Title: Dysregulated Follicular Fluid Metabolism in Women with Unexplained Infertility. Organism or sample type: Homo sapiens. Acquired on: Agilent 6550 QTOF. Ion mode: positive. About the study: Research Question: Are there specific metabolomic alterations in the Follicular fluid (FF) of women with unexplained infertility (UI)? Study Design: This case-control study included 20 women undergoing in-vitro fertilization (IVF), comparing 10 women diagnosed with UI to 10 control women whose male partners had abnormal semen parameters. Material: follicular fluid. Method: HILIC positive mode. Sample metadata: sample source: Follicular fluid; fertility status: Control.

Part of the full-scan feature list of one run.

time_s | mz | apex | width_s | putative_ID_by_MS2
333 | 147.159 | 1.1e4 | 37 |
333 | 271.222 | 1.0e4 | 56 |
337 | 363.201 | 5.1e4 | 29 |
337 | 498.339 | 4.2e4 | 29 |
337 | 569.375 | 2.2e4 | 33 |
337 | 406.243 | 2.0e4 | 22 |
337 | 534.338 | 1.9e4 | 29 |
337 | 605.374 | 1.6e4 | 22 |
337 | 370.412 | 1.4e4 | 21 |
337 | 505.274 | 1.4e4 | 26 |
337 | 437.287 | 1.2e4 | 33 |
337 | 551.365 | 1.2e4 | 22 |
337 | 508.324 | 1.1e4 | 29 |
337 | 451.299 | 1.0e4 | 29 |
337 | 522.335 | 1.0e4 | 22 |
337 | 640.413 | 9.7e3 | 60 |
342 | 520.321 | 7.5e4 | 33 |
342 | 591.358 | 4.9e4 | 22 |
342 | 226.949 | 4.0e4 | 13 |
342 | 434.238 | 3.0e4 | 29 |
342 | 477.280 | 2.4e4 | 26 |
342 | 662.395 | 2.1e4 | 22 |
342 | 705.436 | 1.7e4 | 22 |
342 | 548.316 | 1.5e4 | 29 |
342 | 648.415 | 1.3e4 | 22 |
347 | 634.399 | 2.9e4 | 22 |
347 | 212.183 | 1.7e4 | 29 |
351 | 449.285 | 7.0e4 | 41 |
351 | 427.303 | 5.3e4 | 26 |
351 | 276.285 | 4.0e4 | 26 |
351 | 326.261 | 3.5e4 | 26 |
351 | 283.220 | 3.3e4 | 29 |
351 | 541.380 | 3.1e4 | 33 |
351 | 255.225 | 2.5e4 | 26 |
351 | 397.297 | 2.3e4 | 29 |
351 | 243.227 | 2.3e4 | 33 |
351 | 304.280 | 2.3e4 | 29 |
351 | 354.256 | 2.1e4 | 29 |
351 | 298.267 | 2.1e4 | 22 |
351 | 233.243 | 2.1e4 | 29 |
351 | 190.201 | 1.9e4 | 33 |
351 | 612.416 | 1.8e4 | 26 |
351 | 314.264 | 1.7e4 | 29 |
351 | 286.269 | 1.5e4 | 29 |
351 | 357.305 | 1.4e4 | 26 |
351 | 499.342 | 1.3e4 | 41 |
351 | 394.247 | 1.1e4 | 37 |
351 | 315.223 | 1.1e4 | 29 |
351 | 577.378 | 1.0e4 | 25 |
351 | 268.174 | 9.8e3 | 253 |
355 | 120.079 | 4.0e4 | 16 |
355 | 347.321 | 3.4e4 | 17 |
355 | 418.357 | 1.5e4 | 21 |
355 | 384.263 | 1.4e4 | 37 |
355 | 465.128 | 1.4e4 | 21 |
355 | 261.237 | 1.2e4 | 41 |
355 | 375.316 | 1.2e4 | 44 |
359 | 204.121 | 1.7e5 | 15 |
359 | 443.146 | 3.8e4 | 19 |
359 | 164.928 | 2.0e4 | 22 |
362 | 421.166 | 3.6e5 | 14 |
362 | 333.110 | 4.3e4 | 31 |
366 | 416.210 | 1.2e5 | 17 |
366 | 132.100 | 3.5e4 | 17 |
366 | 455.115 | 3.4e4 | 20 |
369 | 247.106 | 4.8e5 | 13 |
369 | 269.088 | 4.7e5 | 13 |
369 | 188.069 | 4.0e5 | 13 |
369 | 159.090 | 3.2e5 | 13 | C10H11N2+
369 | 201.101 | 2.9e5 | 13 |
369 | 130.064 | 1.9e5 | 13 |
369 | 205.095 | 8.6e4 | 13 |
369 | 229.095 | 8.6e4 | 13 |
369 | 132.080 | 7.6e4 | 13 | C9H10N+
369 | 118.064 | 7.3e4 | 13 |
369 | 170.059 | 5.6e4 | 13 |
369 | 144.079 | 5.1e4 | 13 |
369 | 117.056 | 4.7e4 | 13 |
369 | 291.070 | 3.8e4 | 13 |
369 | 115.053 | 3.7e4 | 13 |
369 | 146.059 | 3.7e4 | 13 |
369 | 258.168 | 1.2e4 | 13 |
369 | 144.100 | 1.0e4 | 80 |
372 | 652.047 | 1.6e4 | 58 |
372 | 423.107 | 1.5e4 | 18 |
372 | 160.106 | 1.4e4 | 76 |
372 | 630.065 | 1.3e4 | 69 |
375 | 377.140 | 4.0e5 | 18 |
375 | 465.191 | 2.4e5 | 22 |
375 | 289.088 | 2.1e5 | 26 |
375 | 460.236 | 1.7e5 | 25 |
375 | 372.184 | 1.1e5 | 21 |
375 | 118.085 | 4.4e4 | 76 |
375 | 142.096 | 1.8e4 | 84 |
375 | 362.171 | 1.1e4 | 80 |
375 | 393.113 | 9.8e3 | 21 |
379 | 185.138 | 1.4e5 | 18 |
379 | 279.135 | 1.0e5 | 76 |
379 | 199.153 | 7.3e4 | 21 |
379 | 128.117 | 4.1e4 | 32 |
379 | 364.188 | 3.5e4 | 36 |
379 | 113.106 | 3.4e4 | 44 |
379 | 334.177 | 2.9e4 | 84 |
379 | 157.143 | 2.3e4 | 40 |
379 | 348.155 | 1.3e4 | 88 |
379 | 399.121 | 1.1e4 | 13 |
381 | 283.130 | 2.9e5 | 19 |
381 | 212.093 | 2.7e5 | 30 |
381 | 297.146 | 2.7e5 | 22 |
381 | 336.156 | 2.4e5 | 15 |
381 | 350.172 | 2.1e5 | 15 |
381 | 354.167 | 1.5e5 | 19 |
381 | 320.161 | 1.2e5 | 19 |
381 | 352.188 | 1.2e5 | 15 |
381 | 265.120 | 1.0e5 | 19 |
381 | 423.224 | 1.0e5 | 19 |
381 | 368.182 | 9.3e4 | 15 |
381 | 397.209 | 8.7e4 | 19 |
381 | 421.208 | 8.3e4 | 32 |
381 | 326.172 | 7.7e4 | 19 |
381 | 407.193 | 6.5e4 | 18 |
381 | 391.198 | 6.4e4 | 12 |
381 | 169.143 | 6.3e4 | 15 |
381 | 405.213 | 5.6e4 | 15 |
381 | 468.246 | 5.4e4 | 16 |
381 | 242.196 | 5.2e4 | 15 |
381 | 379.198 | 5.1e4 | 26 |
381 | 409.208 | 5.1e4 | 22 |
381 | 393.213 | 5.0e4 | 23 |
381 | 494.261 | 4.8e4 | 16 |
381 | 452.250 | 4.5e4 | 27 |
381 | 228.180 | 4.4e4 | 15 |
381 | 256.175 | 4.4e4 | 15 |
381 | 395.229 | 4.1e4 | 23 |
381 | 281.150 | 4.1e4 | 19 |
381 | 466.265 | 4.0e4 | 19 |
381 | 439.219 | 4.0e4 | 16 |
381 | 411.224 | 4.0e4 | 16 |
381 | 476.250 | 3.9e4 | 15 |
381 | 448.255 | 3.8e4 | 16 |
381 | 240.124 | 3.7e4 | 73 |
381 | 114.102 | 3.7e4 | 40 |
381 | 240.180 | 3.4e4 | 18 |
381 | 171.159 | 3.4e4 | 15 |
381 | 482.261 | 3.4e4 | 16 |
381 | 407.227 | 3.4e4 | 12 |
381 | 537.302 | 3.3e4 | 19 |
381 | 270.190 | 3.0e4 | 18 |
381 | 313.232 | 3.0e4 | 15 |
381 | 340.188 | 2.9e4 | 19 |
381 | 464.250 | 2.8e4 | 16 |
381 | 450.236 | 2.8e4 | 16 |
381 | 492.245 | 2.7e4 | 15 |
381 | 478.229 | 2.6e4 | 12 |
381 | 266.105 | 2.5e4 | 23 |
381 | 299.216 | 2.5e4 | 15 |
381 | 437.241 | 2.3e4 | 19 |
381 | 354.258 | 2.2e4 | 16 |
381 | 176.072 | 2.2e4 | 60 |
381 | 366.203 | 2.2e4 | 19 |
381 | 519.291 | 2.1e4 | 16 |
381 | 435.227 | 2.1e4 | 19 |
381 | 462.268 | 2.1e4 | 9 |
381 | 189.169 | 2.0e4 | 15 |
381 | 553.297 | 2.0e4 | 16 |
381 | 365.217 | 2.0e4 | 16 |
381 | 246.190 | 1.9e4 | 15 |
381 | 419.192 | 1.9e4 | 16 |
381 | 266.119 | 1.9e4 | 19 |
381 | 535.287 | 1.9e4 | 16 |
381 | 254.195 | 1.9e4 | 18 |
381 | 547.287 | 1.8e4 | 12 |
381 | 478.264 | 1.8e4 | 16 |
381 | 433.208 | 1.8e4 | 19 |
381 | 380.186 | 1.8e4 | 56 |
381 | 311.161 | 1.7e4 | 76 |
381 | 311.215 | 1.6e4 | 18 |
381 | 175.153 | 1.6e4 | 15 |
381 | 366.167 | 1.5e4 | 69 |
381 | 521.272 | 1.5e4 | 19 |
381 | 636.337 | 1.5e4 | 33 |
381 | 256.210 | 1.4e4 | 15 |
381 | 305.112 | 1.4e4 | 15 |
381 | 424.254 | 1.4e4 | 19 |
381 | 508.280 | 1.4e4 | 19 |
381 | 317.227 | 1.4e4 | 15 |
381 | 480.279 | 1.4e4 | 19 |
381 | 533.272 | 1.4e4 | 19 |
381 | 260.206 | 1.4e4 | 15 |
381 | 505.276 | 1.4e4 | 23 |
381 | 592.311 | 1.3e4 | 16 |
381 | 213.169 | 1.3e4 | 40 |
381 | 451.228 | 1.3e4 | 53 |
381 | 327.210 | 1.3e4 | 12 |
381 | 491.294 | 1.3e4 | 26 |
381 | 368.274 | 1.3e4 | 15 |
381 | 490.266 | 1.2e4 | 15 |
381 | 551.316 | 1.2e4 | 16 |
381 | 325.231 | 1.2e4 | 15 |
381 | 331.242 | 1.2e4 | 15 |
